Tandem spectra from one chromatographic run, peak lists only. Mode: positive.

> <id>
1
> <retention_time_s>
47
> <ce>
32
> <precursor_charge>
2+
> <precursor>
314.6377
ProductMz | rel_int
70.029 | 0.26
84.044 | 0.43
84.081 | 0.24
88.039 | 0.77
110.072 | 1.00
129.103 | 0.22
133.061 | 0.33
136.039 | 0.11
221.104 | 0.21
239.115 | 0.12
249.099 | 0.18
270.139 | 0.21
276.114 | 0.11
282.800 | 0.66
283.134 | 0.25
284.669 | 0.21
302.481 | 0.23
302.811 | 0.11
340.187 | 0.22
349.194 | 0.14
404.708 | 0.23
431.271 | 0.17

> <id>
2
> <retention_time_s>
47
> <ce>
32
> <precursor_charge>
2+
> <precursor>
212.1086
ProductMz | rel_int
70.065 | 0.18
84.045 | 0.26
95.061 | 0.04
110.071 | 1.00
112.087 | 0.12
115.086 | 0.05
154.061 | 0.12
156.077 | 0.57
180.593 | 0.05
182.584 | 0.10
189.106 | 0.25
189.605 | 0.09
194.097 | 0.05
195.083 | 0.06
203.595 | 0.09
207.127 | 0.04
209.092 | 0.06
212.107 | 0.67
240.150 | 0.06
268.139 | 0.12
286.153 | 0.08
406.187 | 0.05

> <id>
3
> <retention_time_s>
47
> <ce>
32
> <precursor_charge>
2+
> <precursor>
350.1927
ProductMz | rel_int
84.045 | 0.46
84.081 | 0.32
101.071 | 0.15
102.055 | 0.11
110.071 | 1.00
129.102 | 0.67
130.050 | 0.28
147.077 | 0.19
186.125 | 0.11
222.125 | 0.12
225.100 | 0.12
240.138 | 0.09
253.092 | 0.45
340.124 | 0.12
341.682 | 0.10
350.194 | 0.70
368.119 | 0.30
399.168 | 0.13
460.253 | 0.12
483.146 | 0.18
514.193 | 0.10
629.217 | 0.45

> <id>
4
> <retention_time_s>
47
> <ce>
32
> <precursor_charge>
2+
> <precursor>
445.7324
ProductMz | rel_int
74.060 | 0.13
84.044 | 0.08
84.081 | 0.19
101.071 | 0.05
102.055 | 0.06
129.102 | 0.28
130.086 | 0.05
140.070 | 0.12
168.067 | 0.07
185.092 | 0.05
191.067 | 0.04
203.103 | 0.30
204.134 | 0.08
231.098 | 0.17
240.137 | 0.05
315.168 | 0.07
386.207 | 0.05
403.232 | 0.06
436.733 | 0.05
445.734 | 1.00
531.324 | 0.07
660.367 | 0.11

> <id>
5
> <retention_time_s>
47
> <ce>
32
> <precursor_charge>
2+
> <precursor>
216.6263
ProductMz | rel_int
70.066 | 0.20
72.081 | 0.70
84.045 | 1.00
84.081 | 0.25
102.055 | 0.12
112.087 | 0.11
129.102 | 0.21
130.051 | 0.37
130.087 | 0.15
147.113 | 0.10
162.586 | 0.21
171.076 | 0.10
173.986 | 0.11
175.119 | 0.37
176.585 | 0.17
185.591 | 0.11
199.067 | 0.09
199.587 | 0.19
204.134 | 0.13
286.151 | 0.25
304.160 | 0.25
315.164 | 0.18

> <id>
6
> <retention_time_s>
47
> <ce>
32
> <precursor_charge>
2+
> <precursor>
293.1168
ProductMz | rel_int
70.029 | 0.16
84.044 | 0.42
88.039 | 0.65
110.072 | 0.68
122.032 | 0.22
129.102 | 0.24
132.066 | 0.50
133.061 | 0.29
160.061 | 1.00
168.037 | 0.22
198.047 | 0.17
213.096 | 0.29
215.073 | 0.16
245.587 | 0.20
246.083 | 0.16
249.098 | 0.23
254.592 | 0.89
255.094 | 0.20
275.095 | 0.42
324.131 | 0.25
342.138 | 0.19
453.175 | 0.18

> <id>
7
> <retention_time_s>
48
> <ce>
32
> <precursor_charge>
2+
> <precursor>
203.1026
ProductMz | rel_int
58.065 | 0.02
60.045 | 0.04
70.065 | 0.02
72.081 | 0.01
84.045 | 0.05
84.081 | 0.05
102.054 | 0.01
112.112 | 0.56
115.069 | 0.02
116.071 | 0.20
126.055 | 0.07
129.139 | 1.00
130.050 | 0.02
138.055 | 0.03
140.070 | 0.03
142.050 | 0.01
144.066 | 0.01
159.076 | 0.01
168.066 | 0.01
185.093 | 0.02
186.077 | 0.01
203.102 | 0.08

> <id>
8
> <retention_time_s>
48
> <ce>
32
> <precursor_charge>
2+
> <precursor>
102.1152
ProductMz | rel_int
56.050 | 0.65
57.034 | 0.06
57.058 | 0.26
58.065 | 0.37
60.045 | 0.53
60.081 | 0.03
70.065 | 0.03
71.073 | 1.00
71.575 | 0.06
72.081 | 0.45
74.060 | 0.04
75.091 | 0.03
84.044 | 0.16
84.081 | 0.20
84.960 | 0.23
85.029 | 0.28
85.065 | 0.06
85.089 | 0.47
85.590 | 0.05
87.068 | 0.23
112.112 | 0.35
129.139 | 0.05

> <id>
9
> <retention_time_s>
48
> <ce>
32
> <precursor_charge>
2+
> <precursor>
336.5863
ProductMz | rel_int
74.060 | 0.27
84.044 | 0.45
84.081 | 0.26
116.071 | 0.52
126.055 | 0.39
129.102 | 0.33
130.050 | 0.22
140.070 | 0.25
170.997 | 0.37
182.034 | 0.29
203.102 | 0.62
204.088 | 0.41
218.868 | 0.26
231.098 | 0.75
261.028 | 1.00
274.093 | 0.26
279.039 | 0.64
292.099 | 0.39
311.035 | 0.26
321.049 | 0.23
327.582 | 0.51
336.587 | 0.98

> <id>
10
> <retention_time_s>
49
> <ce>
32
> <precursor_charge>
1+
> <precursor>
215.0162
ProductMz | rel_int
197.007 | 0.02
215.016 | 1.00

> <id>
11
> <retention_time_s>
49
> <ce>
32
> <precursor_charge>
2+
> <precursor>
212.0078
ProductMz | rel_int
84.045 | 0.11
85.029 | 0.42
108.016 | 0.11
110.071 | 0.37
121.005 | 0.39
122.013 | 1.00
130.010 | 0.18
131.018 | 0.45
135.002 | 0.09
140.986 | 0.52
143.000 | 0.15
144.008 | 0.55
153.013 | 0.09
156.077 | 0.23
156.999 | 0.32
158.005 | 0.63
158.997 | 0.13
166.002 | 0.43
167.010 | 0.40
180.000 | 0.23
189.007 | 0.09
189.105 | 0.12

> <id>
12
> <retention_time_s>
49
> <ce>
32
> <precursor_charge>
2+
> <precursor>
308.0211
ProductMz | rel_int
85.029 | 0.10
101.023 | 0.11
121.005 | 0.13
122.013 | 0.32
129.019 | 0.07
130.010 | 0.04
131.018 | 0.11
140.986 | 0.12
143.000 | 0.05
144.008 | 0.16
158.005 | 0.26
166.003 | 0.13
167.010 | 0.26
175.025 | 0.05
180.000 | 0.19
189.005 | 0.26
193.998 | 0.15
203.003 | 0.46
203.503 | 0.05
212.008 | 1.00
212.509 | 0.13
230.980 | 0.06

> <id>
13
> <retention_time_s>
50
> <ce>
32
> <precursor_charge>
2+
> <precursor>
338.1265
ProductMz | rel_int
70.065 | 0.09
110.072 | 0.04
116.071 | 0.20
121.028 | 0.08
122.027 | 0.13
124.076 | 0.07
125.071 | 0.06
126.055 | 0.04
138.055 | 0.32
167.035 | 0.06
168.065 | 0.12
170.081 | 0.16
171.077 | 0.16
186.076 | 0.04
195.026 | 0.09
200.037 | 0.14
204.088 | 0.09
217.064 | 1.00
241.032 | 0.08
274.090 | 0.07
320.073 | 0.04
366.139 | 0.05

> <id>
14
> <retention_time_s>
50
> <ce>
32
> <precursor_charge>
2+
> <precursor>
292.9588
ProductMz | rel_int
60.045 | 0.16
85.028 | 0.20
103.039 | 0.16
110.072 | 0.17
121.028 | 0.43
128.964 | 0.31
132.066 | 0.46
156.958 | 0.61
160.060 | 1.00
167.034 | 0.35
172.953 | 0.32
174.969 | 0.60
197.044 | 0.27
200.948 | 0.39
202.964 | 0.48
214.071 | 0.21
218.958 | 0.19
232.082 | 0.23
246.954 | 0.70
264.965 | 0.30
274.092 | 0.41
292.959 | 0.18

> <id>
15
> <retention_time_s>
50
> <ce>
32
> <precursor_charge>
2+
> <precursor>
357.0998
ProductMz | rel_int
84.044 | 0.55
110.072 | 0.36
126.055 | 0.71
138.055 | 0.55
140.001 | 0.20
152.070 | 0.30
158.997 | 0.22
168.065 | 0.21
170.997 | 0.36
200.022 | 0.22
202.547 | 0.56
204.087 | 0.57
211.553 | 0.44
242.035 | 0.20
261.028 | 0.89
274.088 | 0.37
279.040 | 0.61
292.103 | 0.54
348.091 | 0.58
351.175 | 0.16
357.098 | 1.00
362.076 | 0.72

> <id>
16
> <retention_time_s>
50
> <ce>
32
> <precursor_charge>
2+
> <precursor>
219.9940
ProductMz | rel_int
84.081 | 0.21
85.028 | 0.50
85.084 | 0.11
101.023 | 0.32
112.076 | 0.38
113.079 | 0.75
127.984 | 0.33
128.964 | 0.16
128.991 | 0.53
129.102 | 0.19
137.996 | 0.12
150.986 | 1.00
151.994 | 0.30
156.958 | 0.15
157.069 | 0.12
164.984 | 0.51
172.953 | 0.34
173.989 | 0.81
174.969 | 0.26
187.986 | 0.12
201.956 | 0.46
264.966 | 0.10

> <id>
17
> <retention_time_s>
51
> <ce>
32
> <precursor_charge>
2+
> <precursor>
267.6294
ProductMz | rel_int
74.060 | 0.06
84.045 | 0.12
95.061 | 0.02
110.071 | 0.62
111.074 | 0.03
122.071 | 0.02
156.047 | 0.02
156.077 | 0.52
157.079 | 0.03
166.061 | 0.09
176.049 | 0.02
176.082 | 0.29
177.085 | 0.02
203.102 | 0.02
204.076 | 0.08
221.103 | 0.66
222.107 | 0.07
231.090 | 0.02
249.098 | 1.00
250.101 | 0.11
304.161 | 0.04
433.208 | 0.03

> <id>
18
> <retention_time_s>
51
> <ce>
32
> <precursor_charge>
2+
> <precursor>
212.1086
ProductMz | rel_int
70.065 | 0.16
84.044 | 0.28
95.060 | 0.06
110.071 | 1.00
112.087 | 0.19
115.086 | 0.06
121.005 | 0.06
122.013 | 0.12
124.087 | 0.08
140.986 | 0.06
144.007 | 0.06
154.061 | 0.15
156.077 | 0.57
180.593 | 0.09
182.585 | 0.11
189.106 | 0.32
203.595 | 0.08
212.108 | 0.67
240.146 | 0.06
268.138 | 0.10
286.152 | 0.10
406.184 | 0.08

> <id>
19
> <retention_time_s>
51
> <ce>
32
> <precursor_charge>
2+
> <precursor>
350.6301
ProductMz | rel_int
70.029 | 0.07
84.044 | 0.16
101.071 | 0.08
110.071 | 1.00
130.050 | 0.10
141.067 | 0.09
147.077 | 0.10
187.070 | 0.10
225.099 | 0.07
253.093 | 0.46
262.103 | 0.08
271.106 | 0.07
315.116 | 0.10
340.122 | 0.09
350.627 | 0.19
368.120 | 0.31
399.165 | 0.15
483.151 | 0.26
514.190 | 0.16
612.195 | 0.08
629.215 | 0.50
630.219 | 0.08

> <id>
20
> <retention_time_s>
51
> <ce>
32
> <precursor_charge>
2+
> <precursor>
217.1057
ProductMz | rel_int
55.055 | 0.10
70.065 | 0.08
72.081 | 1.00
84.044 | 0.64
84.081 | 0.29
102.055 | 0.11
112.087 | 0.07
129.102 | 0.29
130.051 | 0.28
130.085 | 0.18
139.585 | 0.07
147.113 | 0.18
162.587 | 0.13
175.119 | 0.21
176.585 | 0.10
185.589 | 0.08
186.125 | 0.07
199.588 | 0.08
204.135 | 0.20
286.150 | 0.13
304.162 | 0.17
315.166 | 0.32

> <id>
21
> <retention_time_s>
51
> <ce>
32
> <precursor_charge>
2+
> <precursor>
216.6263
ProductMz | rel_int
55.055 | 0.09
70.065 | 0.06
72.081 | 1.00
84.045 | 0.44
84.081 | 0.31
102.055 | 0.11
129.102 | 0.32
130.051 | 0.18
130.086 | 0.21
139.585 | 0.07
147.113 | 0.18
162.587 | 0.09
175.119 | 0.14
176.584 | 0.08
185.590 | 0.08
186.125 | 0.08
199.588 | 0.08
204.135 | 0.19
286.150 | 0.11
304.161 | 0.11
315.165 | 0.35
333.180 | 0.07

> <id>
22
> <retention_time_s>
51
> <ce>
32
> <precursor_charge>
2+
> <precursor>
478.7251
ProductMz | rel_int
84.044 | 0.47
84.081 | 0.44
102.055 | 0.26
110.071 | 0.52
129.067 | 0.38
129.102 | 0.79
212.103 | 0.08
218.150 | 0.17
221.105 | 0.11
225.099 | 0.08
240.091 | 0.17
249.099 | 0.10
267.110 | 0.09
416.685 | 0.10
434.200 | 0.10
460.718 | 0.08
461.209 | 0.18
469.720 | 1.00
470.221 | 0.40
478.726 | 0.76
506.195 | 0.08
721.284 | 0.08

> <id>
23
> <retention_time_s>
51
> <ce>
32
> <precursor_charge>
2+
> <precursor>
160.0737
ProductMz | rel_int
55.055 | 0.12
60.081 | 0.48
83.049 | 0.10
101.060 | 1.00

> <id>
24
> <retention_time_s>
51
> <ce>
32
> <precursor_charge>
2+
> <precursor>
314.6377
ProductMz | rel_int
70.029 | 0.17
84.044 | 0.60
84.081 | 0.33
88.039 | 0.81
110.071 | 1.00
120.066 | 0.17
129.102 | 0.50
130.087 | 0.16
133.061 | 0.38
147.113 | 0.18
169.061 | 0.18
221.104 | 0.22
239.114 | 0.13
248.114 | 0.13
249.099 | 0.25
257.127 | 0.15
267.600 | 0.28
276.114 | 0.35
297.119 | 0.13
306.125 | 0.13
350.147 | 0.16
368.157 | 0.19

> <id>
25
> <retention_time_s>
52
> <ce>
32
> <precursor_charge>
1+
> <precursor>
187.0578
ProductMz | rel_int
70.065 | 0.05
80.946 | 0.06
84.045 | 0.05
84.081 | 0.04
85.029 | 0.06
109.029 | 0.07
124.039 | 0.06
125.072 | 0.05
127.039 | 0.08
127.058 | 0.07
139.059 | 0.16
141.068 | 0.06
145.068 | 0.08
169.065 | 0.07
172.993 | 0.10
187.056 | 1.00

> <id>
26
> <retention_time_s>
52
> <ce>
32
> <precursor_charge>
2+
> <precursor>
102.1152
ProductMz | rel_int
56.050 | 0.35
57.034 | 0.05
57.058 | 0.22
58.065 | 0.35
60.045 | 0.66
70.065 | 0.04
71.073 | 1.00
71.575 | 0.08
72.081 | 0.43
74.060 | 0.05
84.016 | 0.06
84.045 | 0.15
84.081 | 0.21
84.960 | 0.22
85.029 | 0.34
85.065 | 0.07
85.089 | 0.46
85.590 | 0.04
87.068 | 0.20
112.112 | 0.34
129.139 | 0.06
134.098 | 0.03

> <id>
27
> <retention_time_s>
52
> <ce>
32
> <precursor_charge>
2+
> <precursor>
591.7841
ProductMz | rel_int
84.044 | 0.05
87.055 | 0.06
101.071 | 0.03
110.072 | 0.13
115.050 | 0.03
129.102 | 0.05
132.077 | 0.10
133.061 | 0.03
209.055 | 0.03
226.083 | 0.06
243.109 | 0.04
431.272 | 0.07
547.253 | 0.03
547.758 | 0.03
568.333 | 0.08
582.781 | 0.03
583.271 | 0.10
583.767 | 0.04
591.785 | 1.00
697.380 | 0.03
825.433 | 0.04
940.471 | 0.03

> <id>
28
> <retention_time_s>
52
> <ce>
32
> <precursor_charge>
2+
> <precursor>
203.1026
ProductMz | rel_int
58.066 | 0.02
60.045 | 0.15
70.065 | 0.08
72.081 | 0.02
84.044 | 0.04
84.081 | 0.07
85.028 | 0.02
110.097 | 0.02
112.112 | 0.52
116.071 | 0.93
122.013 | 0.02
126.055 | 0.04
129.139 | 1.00
138.055 | 0.05
140.987 | 0.02
143.118 | 0.01
144.066 | 0.01
157.097 | 0.04
158.005 | 0.01
168.066 | 0.01
185.092 | 0.08
203.103 | 0.30

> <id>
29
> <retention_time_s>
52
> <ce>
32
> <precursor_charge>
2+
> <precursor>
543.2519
ProductMz | rel_int
84.080 | 0.05
110.071 | 0.30
129.101 | 0.04
136.087 | 0.03
175.119 | 0.03
253.093 | 0.09
328.655 | 0.05
386.176 | 0.03
392.708 | 0.18
393.215 | 0.05
404.226 | 0.05
443.686 | 0.03
450.220 | 0.15
450.722 | 0.05
479.207 | 0.07
507.736 | 0.09
519.252 | 0.05
532.317 | 0.06
534.248 | 0.11
534.748 | 0.07
543.253 | 1.00
647.347 | 0.10

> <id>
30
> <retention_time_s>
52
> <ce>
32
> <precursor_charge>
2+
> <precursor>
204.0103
ProductMz | rel_int
60.045 | 0.03
84.044 | 0.27
84.081 | 0.03
96.045 | 0.05
97.028 | 0.04
98.060 | 0.07
112.112 | 0.17
113.115 | 0.03
116.072 | 0.03
117.074 | 0.04
126.055 | 0.79
129.139 | 0.27
130.142 | 0.06
138.055 | 1.00
140.985 | 0.05
144.066 | 0.32
158.005 | 0.05
159.018 | 0.03
160.061 | 0.04
168.066 | 0.20
176.083 | 0.03
186.076 | 0.13

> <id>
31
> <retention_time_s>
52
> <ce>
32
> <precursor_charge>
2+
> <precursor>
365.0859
ProductMz | rel_int
121.029 | 0.20
126.055 | 0.16
138.055 | 0.24
167.034 | 0.22
168.065 | 0.10
173.984 | 0.10
174.968 | 0.13
179.034 | 0.09
197.045 | 0.15
198.969 | 0.33
204.086 | 0.14
210.969 | 0.12
215.996 | 0.18
216.979 | 0.10
232.082 | 0.07
239.996 | 0.11
274.092 | 0.53
277.001 | 1.00
278.005 | 0.08
292.103 | 0.31
318.028 | 0.09
378.048 | 0.27

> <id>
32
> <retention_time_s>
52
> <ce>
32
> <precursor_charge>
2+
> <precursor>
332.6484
ProductMz | rel_int
74.060 | 0.20
84.044 | 0.56
84.081 | 0.41
87.055 | 0.48
106.050 | 0.22
119.082 | 0.11
124.040 | 0.27
129.102 | 0.48
130.051 | 0.11
130.087 | 0.28
145.061 | 0.20
147.114 | 0.29
169.060 | 0.12
170.045 | 0.46
186.089 | 0.15
186.126 | 0.10
187.072 | 0.67
204.100 | 0.70
204.137 | 0.22
227.066 | 0.12
240.124 | 0.19
315.169 | 1.00

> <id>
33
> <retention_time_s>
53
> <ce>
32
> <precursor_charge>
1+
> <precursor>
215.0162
ProductMz | rel_int
84.081 | 0.04
197.008 | 0.02
215.016 | 1.00

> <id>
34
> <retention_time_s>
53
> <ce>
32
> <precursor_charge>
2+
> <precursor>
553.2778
ProductMz | rel_int
84.045 | 0.06
84.081 | 0.17
101.071 | 0.04
102.055 | 0.04
129.102 | 0.42
130.050 | 0.09
140.070 | 0.07
147.076 | 0.12
168.068 | 0.04
185.092 | 0.04
186.123 | 0.08
200.102 | 0.03
203.103 | 0.19
217.082 | 0.04
231.098 | 0.13
234.108 | 0.11
240.135 | 0.10
419.224 | 0.05
438.232 | 0.06
544.766 | 0.04
553.278 | 1.00
618.322 | 0.06

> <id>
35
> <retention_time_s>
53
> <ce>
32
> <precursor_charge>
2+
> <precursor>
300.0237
ProductMz | rel_int
85.028 | 0.23
95.013 | 0.47
122.013 | 0.29
131.017 | 0.16
140.986 | 0.19
141.018 | 0.58
144.008 | 0.18
156.978 | 0.18
158.005 | 0.33
167.010 | 0.27
174.991 | 0.24
177.039 | 0.46
180.000 | 0.21
189.005 | 0.25
203.002 | 0.49
204.010 | 0.31
212.008 | 1.00
230.982 | 0.17
248.992 | 0.19
282.051 | 0.47
302.060 | 0.29
404.997 | 0.16

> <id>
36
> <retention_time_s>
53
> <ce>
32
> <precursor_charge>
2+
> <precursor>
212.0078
ProductMz | rel_int
70.065 | 0.25
84.045 | 0.19
85.029 | 0.49
110.071 | 0.77
121.005 | 0.45
122.012 | 1.00
124.087 | 0.74
130.010 | 0.23
131.018 | 0.47
140.986 | 0.48
143.000 | 0.16
144.008 | 0.49
156.077 | 0.41
157.000 | 0.21
158.005 | 0.63
158.997 | 0.19
166.003 | 0.43
166.097 | 0.45
167.010 | 0.36
170.093 | 0.39
179.999 | 0.21
189.107 | 0.16

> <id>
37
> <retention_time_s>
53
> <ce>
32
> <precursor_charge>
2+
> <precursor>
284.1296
ProductMz | rel_int
70.029 | 0.14
84.044 | 0.37
84.081 | 0.20
110.071 | 0.54
129.102 | 0.22
156.077 | 0.37
162.587 | 0.15
167.093 | 0.07
171.101 | 0.11
195.088 | 0.09
196.014 | 0.08
205.610 | 0.05
213.098 | 0.32
220.101 | 0.07
228.614 | 0.18
229.115 | 0.05
261.127 | 0.10
275.124 | 0.11
275.617 | 0.07
284.129 | 1.00
286.008 | 0.06
341.193 | 0.15

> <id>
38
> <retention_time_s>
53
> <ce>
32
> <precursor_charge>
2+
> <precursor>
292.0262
ProductMz | rel_int
60.045 | 0.20
103.039 | 0.28
121.029 | 0.68
123.044 | 0.21
126.055 | 0.25
138.056 | 0.14
150.055 | 0.15
151.039 | 0.21
154.049 | 0.16
167.034 | 0.69
172.061 | 0.19
177.958 | 0.14
178.050 | 0.18
179.033 | 0.29
196.060 | 0.29
197.044 | 0.49
204.009 | 0.14
214.071 | 0.44
215.055 | 0.13
232.082 | 0.42
256.082 | 0.17
274.092 | 1.00

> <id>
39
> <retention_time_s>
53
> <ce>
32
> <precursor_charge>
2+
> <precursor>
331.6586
ProductMz | rel_int
56.050 | 0.21
70.065 | 0.16
74.060 | 1.00
84.044 | 0.70
84.081 | 0.21
101.071 | 0.15
102.055 | 0.21
112.112 | 0.17
130.050 | 0.16
140.070 | 0.25
147.077 | 0.24
168.066 | 0.16
185.092 | 0.25
203.103 | 0.73
231.098 | 0.30
286.150 | 0.22
303.177 | 0.16
304.161 | 0.22
331.660 | 0.18
432.220 | 0.83
433.217 | 0.18
561.261 | 0.34

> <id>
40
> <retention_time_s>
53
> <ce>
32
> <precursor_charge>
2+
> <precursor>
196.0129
ProductMz | rel_int
69.034 | 0.20
72.081 | 0.41
84.045 | 0.11
84.081 | 0.37
85.028 | 0.08
97.028 | 0.17
98.975 | 0.15
122.060 | 0.19
126.008 | 0.14
129.102 | 1.00
130.086 | 0.16
132.044 | 0.08
141.018 | 0.13
147.113 | 0.18
149.962 | 0.08
150.055 | 0.51
168.065 | 0.23
172.978 | 0.09
178.051 | 0.21
184.978 | 0.09
190.987 | 0.09
234.144 | 0.19

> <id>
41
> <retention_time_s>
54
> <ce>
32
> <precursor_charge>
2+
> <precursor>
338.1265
ProductMz | rel_int
70.065 | 0.09
116.071 | 0.20
121.029 | 0.05
122.027 | 0.14
124.076 | 0.07
125.071 | 0.06
126.054 | 0.03
138.055 | 0.14
167.033 | 0.03
168.066 | 0.07
170.081 | 0.17
171.076 | 0.17
186.076 | 0.03
195.026 | 0.10
199.053 | 0.04
200.038 | 0.16
204.088 | 0.07
217.064 | 1.00
241.031 | 0.08
274.093 | 0.04
275.047 | 0.04
320.072 | 0.04

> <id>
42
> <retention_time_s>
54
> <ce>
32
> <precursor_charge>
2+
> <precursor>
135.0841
ProductMz | rel_int
69.070 | 0.02
83.060 | 0.03
84.959 | 0.02
86.096 | 0.37
87.100 | 0.09
88.953 | 0.01
91.054 | 0.02
93.044 | 0.01
93.070 | 0.03
95.061 | 0.05
96.081 | 0.01
106.962 | 0.01
107.049 | 0.06
107.086 | 0.06
110.071 | 1.00
111.075 | 0.05
126.119 | 0.02
156.047 | 0.01
156.077 | 0.44
156.122 | 0.01
157.080 | 0.03
195.840 | 0.01

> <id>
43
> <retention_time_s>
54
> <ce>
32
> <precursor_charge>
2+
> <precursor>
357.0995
ProductMz | rel_int
84.044 | 0.36
84.081 | 0.17
110.072 | 0.19
126.055 | 0.38
129.103 | 0.25
138.055 | 0.31
152.071 | 0.14
158.997 | 0.21
168.066 | 0.19
170.997 | 0.29
201.009 | 0.19
202.547 | 0.22
204.088 | 0.34
211.553 | 0.42
232.082 | 0.13
261.029 | 0.88
274.091 | 0.25
279.039 | 0.61
292.102 | 0.76
348.097 | 0.45
357.097 | 1.00
362.077 | 0.75

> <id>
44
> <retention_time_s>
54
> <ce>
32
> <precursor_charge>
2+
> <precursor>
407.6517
ProductMz | rel_int
84.045 | 0.12
87.055 | 0.07
88.039 | 0.34
99.055 | 0.09
110.071 | 0.43
126.055 | 0.13
130.050 | 0.07
138.054 | 0.13
141.066 | 0.18
159.077 | 1.00
186.077 | 0.06
187.072 | 0.30
204.087 | 0.16
253.093 | 0.19
349.128 | 0.06
350.115 | 0.07
367.137 | 0.06
399.161 | 0.11
482.165 | 0.06
514.190 | 0.07
611.214 | 0.05
628.232 | 0.17

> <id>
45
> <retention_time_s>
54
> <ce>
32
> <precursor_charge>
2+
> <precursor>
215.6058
ProductMz | rel_int
67.617 | 0.29
77.614 | 0.28
84.081 | 1.00
127.123 | 0.36
239.299 | 0.29
240.785 | 0.33
302.788 | 0.33

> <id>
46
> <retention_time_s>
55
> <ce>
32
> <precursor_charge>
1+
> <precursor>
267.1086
ProductMz | rel_int
84.044 | 0.18
84.081 | 0.09
96.080 | 0.24
110.071 | 0.81
112.112 | 0.32
129.100 | 0.06
129.138 | 0.42
138.066 | 0.11
156.077 | 0.55
164.215 | 0.05
166.060 | 0.06
176.082 | 0.34
193.170 | 0.33
221.103 | 0.77
249.098 | 1.00
267.107 | 0.71

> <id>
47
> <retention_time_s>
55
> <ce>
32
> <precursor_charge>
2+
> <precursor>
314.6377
ProductMz | rel_int
84.044 | 0.04
84.081 | 0.14
111.091 | 0.01
129.102 | 1.00
139.086 | 0.04
187.110 | 0.02
195.113 | 0.04
204.135 | 0.04
214.118 | 0.03
222.124 | 0.10
223.107 | 0.08
240.134 | 0.37
258.144 | 0.02
297.154 | 0.01
298.141 | 0.01

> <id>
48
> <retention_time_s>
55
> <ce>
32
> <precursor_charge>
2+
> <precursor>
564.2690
ProductMz | rel_int
84.044 | 0.04
84.081 | 0.04
101.071 | 0.03
102.055 | 0.03
129.103 | 0.10
130.050 | 0.04
140.070 | 0.06
147.077 | 0.05
168.065 | 0.03
185.092 | 0.03
203.103 | 0.13
231.098 | 0.08
240.135 | 0.03
256.091 | 0.03
441.206 | 0.02
449.222 | 0.05
555.267 | 0.02
555.759 | 0.04
564.269 | 1.00
640.309 | 0.08
768.402 | 0.04
897.438 | 0.05

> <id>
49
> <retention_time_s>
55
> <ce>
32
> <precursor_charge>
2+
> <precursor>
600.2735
ProductMz | rel_int
84.081 | 0.03
87.055 | 0.05
110.071 | 0.20
129.102 | 0.03
141.066 | 0.03
159.077 | 0.11
187.072 | 0.05
253.094 | 0.05
392.707 | 0.08
404.228 | 0.04
507.240 | 0.03
519.256 | 0.04
532.321 | 0.06
536.227 | 0.09
536.727 | 0.03
542.759 | 0.05
543.261 | 0.03
591.272 | 0.08
591.765 | 0.09
600.275 | 1.00
647.349 | 0.06
784.410 | 0.04

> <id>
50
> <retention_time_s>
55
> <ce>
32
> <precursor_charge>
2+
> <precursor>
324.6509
ProductMz | rel_int
70.065 | 0.12
82.065 | 0.21
84.045 | 0.35
87.055 | 0.35
88.040 | 0.15
110.072 | 1.00
116.071 | 0.12
136.076 | 0.27
175.119 | 0.35
188.104 | 0.13
195.087 | 0.27
272.622 | 0.15
285.612 | 0.11
293.135 | 0.25
304.161 | 0.41
305.133 | 0.14
307.138 | 0.19
307.630 | 0.14
315.646 | 0.25
316.140 | 0.22
415.194 | 0.13
433.206 | 0.26

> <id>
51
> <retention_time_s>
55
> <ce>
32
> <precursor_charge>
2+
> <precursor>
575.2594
ProductMz | rel_int
84.081 | 0.01
129.067 | 0.02
129.103 | 0.01
299.083 | 0.01
458.706 | 0.01
460.215 | 0.02
511.234 | 0.04
511.730 | 0.02
535.734 | 0.01
552.743 | 0.01
553.252 | 0.06
553.752 | 0.02
566.245 | 0.03
566.744 | 0.06
567.248 | 0.02
575.260 | 1.00
640.331 | 0.01
768.400 | 0.01
897.426 | 0.01
999.480 | 0.02
1127.533 | 0.05
1128.508 | 0.02

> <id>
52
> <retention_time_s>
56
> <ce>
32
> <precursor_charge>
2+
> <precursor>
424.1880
ProductMz | rel_int
84.044 | 0.17
84.081 | 0.34
102.055 | 0.10
110.071 | 0.75
129.102 | 0.32
148.061 | 0.09
167.093 | 0.11
178.061 | 0.06
195.087 | 0.21
230.625 | 0.07
276.155 | 0.09
304.151 | 0.11
314.135 | 0.06
350.147 | 0.06
350.662 | 0.23
351.159 | 0.08
359.668 | 0.08
378.141 | 0.13
415.183 | 0.12
424.188 | 1.00
435.164 | 0.08
544.226 | 0.06

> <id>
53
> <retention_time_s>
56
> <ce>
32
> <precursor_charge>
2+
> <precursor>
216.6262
ProductMz | rel_int
70.065 | 0.34
72.081 | 0.59
84.044 | 0.80
84.081 | 1.00
115.087 | 0.19
116.070 | 0.22
125.071 | 0.33
129.102 | 0.38
129.140 | 0.15
130.086 | 0.36
157.097 | 0.28
158.081 | 0.71
170.914 | 0.20
171.077 | 0.47
175.115 | 0.38
175.148 | 0.35
180.102 | 0.26
188.922 | 0.21
199.062 | 0.21
200.102 | 0.31
286.149 | 0.36
304.165 | 0.16

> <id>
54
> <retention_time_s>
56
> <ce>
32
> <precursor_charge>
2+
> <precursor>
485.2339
ProductMz | rel_int
83.061 | 0.03
110.071 | 1.00
136.075 | 0.04
145.098 | 0.05
156.076 | 0.05
167.092 | 0.03
195.088 | 0.16
204.087 | 0.04
221.103 | 0.03
288.111 | 0.03
305.137 | 0.06
319.140 | 0.11
323.147 | 0.03
381.193 | 0.10
395.191 | 0.17
404.198 | 0.12
467.234 | 0.03
476.724 | 0.07
477.216 | 0.04
504.219 | 0.03
652.317 | 0.05
833.387 | 0.03

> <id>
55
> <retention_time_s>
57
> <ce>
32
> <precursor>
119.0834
ProductMz | rel_int
55.054 | 0.03
56.058 | 0.09
72.081 | 0.32
73.084 | 1.00

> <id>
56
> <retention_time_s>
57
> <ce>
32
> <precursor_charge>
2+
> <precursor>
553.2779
ProductMz | rel_int
84.045 | 0.06
84.081 | 0.13
101.071 | 0.04
102.055 | 0.04
129.102 | 0.37
130.051 | 0.08
140.071 | 0.05
147.078 | 0.11
168.066 | 0.04
186.123 | 0.07
203.103 | 0.18
217.082 | 0.04
231.096 | 0.12
234.108 | 0.10
240.134 | 0.09
360.141 | 0.03
419.229 | 0.03
438.234 | 0.04
544.275 | 0.05
544.771 | 0.04
553.278 | 1.00
618.323 | 0.05

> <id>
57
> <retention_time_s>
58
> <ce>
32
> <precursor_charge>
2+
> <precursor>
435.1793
ProductMz | rel_int
84.044 | 0.03
84.080 | 0.03
110.071 | 0.30
129.102 | 0.07
167.093 | 0.05
170.042 | 0.03
195.090 | 0.06
266.161 | 0.03
350.146 | 0.04
361.657 | 0.06
362.155 | 0.02
370.657 | 0.03
378.143 | 0.08
413.218 | 0.03
426.171 | 0.04
426.670 | 0.02
435.179 | 1.00
492.215 | 0.05
544.226 | 0.07
572.225 | 0.03
700.309 | 0.03
847.362 | 0.04

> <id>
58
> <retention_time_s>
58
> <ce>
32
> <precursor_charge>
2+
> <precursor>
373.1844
ProductMz | rel_int
84.044 | 0.03
84.081 | 0.19
85.084 | 0.02
129.102 | 0.50
130.086 | 0.09
130.106 | 0.20
133.060 | 0.02
147.113 | 0.17
181.060 | 0.02
198.124 | 0.02
216.136 | 0.02
222.123 | 0.03
223.129 | 0.06
224.111 | 0.02
226.119 | 0.04
240.134 | 0.09
241.137 | 0.20
244.129 | 0.03
262.142 | 0.03
298.158 | 0.02
355.166 | 0.03
373.180 | 1.00

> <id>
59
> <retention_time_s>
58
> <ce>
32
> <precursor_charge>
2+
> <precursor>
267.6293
ProductMz | rel_int
56.050 | 0.13
72.081 | 0.08
74.060 | 0.41
84.044 | 0.40
84.080 | 0.09
102.054 | 0.12
110.072 | 0.42
112.111 | 0.09
129.138 | 0.10
140.070 | 0.09
156.077 | 0.34
158.092 | 0.09
175.119 | 0.27
176.083 | 0.18
197.060 | 0.08
203.103 | 0.17
221.103 | 0.44
225.054 | 0.14
249.099 | 0.59
286.072 | 1.00
304.161 | 0.37
433.209 | 0.28

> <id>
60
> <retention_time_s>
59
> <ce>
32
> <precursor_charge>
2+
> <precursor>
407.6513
ProductMz | rel_int
70.029 | 0.05
84.044 | 0.09
85.028 | 0.14
87.056 | 0.08
88.039 | 0.32
99.055 | 0.09
110.071 | 0.43
130.050 | 0.06
141.066 | 0.17
145.049 | 0.08
159.077 | 0.92
187.072 | 0.27
204.123 | 1.00
205.128 | 0.06
253.093 | 0.19
349.124 | 0.06
350.113 | 0.07
399.161 | 0.11
482.163 | 0.07
514.183 | 0.06
611.201 | 0.06
628.229 | 0.16

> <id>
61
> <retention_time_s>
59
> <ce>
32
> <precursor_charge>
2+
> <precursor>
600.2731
ProductMz | rel_int
84.080 | 0.04
110.072 | 0.17
129.102 | 0.08
138.056 | 0.12
159.076 | 0.09
187.072 | 0.06
197.049 | 0.05
204.089 | 0.08
253.092 | 0.08
281.203 | 0.05
392.706 | 0.10
401.435 | 0.05
536.236 | 0.11
536.721 | 0.05
591.263 | 0.12
591.757 | 0.08
600.276 | 1.00
784.391 | 0.09
849.372 | 0.05

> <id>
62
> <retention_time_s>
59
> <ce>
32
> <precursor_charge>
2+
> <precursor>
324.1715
ProductMz | rel_int
55.055 | 0.08
72.081 | 1.00
84.044 | 0.08
84.081 | 0.11
87.055 | 0.06
102.055 | 0.07
110.072 | 0.13
129.102 | 0.45
175.120 | 0.05
176.083 | 0.06
186.124 | 0.13
201.123 | 0.23
221.103 | 0.18
229.118 | 0.09
234.109 | 0.12
249.098 | 0.19
293.133 | 0.05
304.160 | 0.07
384.190 | 0.04
419.225 | 0.24
530.259 | 0.05
548.268 | 0.13

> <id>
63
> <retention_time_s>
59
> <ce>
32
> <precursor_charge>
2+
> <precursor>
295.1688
ProductMz | rel_int
55.055 | 0.08
72.081 | 1.00
73.029 | 0.02
73.085 | 0.03
84.081 | 0.11
115.039 | 0.03
129.102 | 0.47
130.050 | 0.03
130.106 | 0.02
143.118 | 0.20
147.076 | 0.03
171.113 | 0.10
186.124 | 0.16
234.108 | 0.11
257.160 | 0.05
259.039 | 0.05
344.195 | 0.08
362.205 | 0.02
419.225 | 0.16
420.227 | 0.03
490.263 | 0.22
491.262 | 0.04

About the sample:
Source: Homo sapiens
MS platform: Thermo Q Exactive HF-X Orbitrap
Preparation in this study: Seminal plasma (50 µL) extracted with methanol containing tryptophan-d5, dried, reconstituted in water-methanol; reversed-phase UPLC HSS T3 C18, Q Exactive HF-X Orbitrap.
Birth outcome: Live birth
Clinical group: low semen quality
Material: seminal plasma
This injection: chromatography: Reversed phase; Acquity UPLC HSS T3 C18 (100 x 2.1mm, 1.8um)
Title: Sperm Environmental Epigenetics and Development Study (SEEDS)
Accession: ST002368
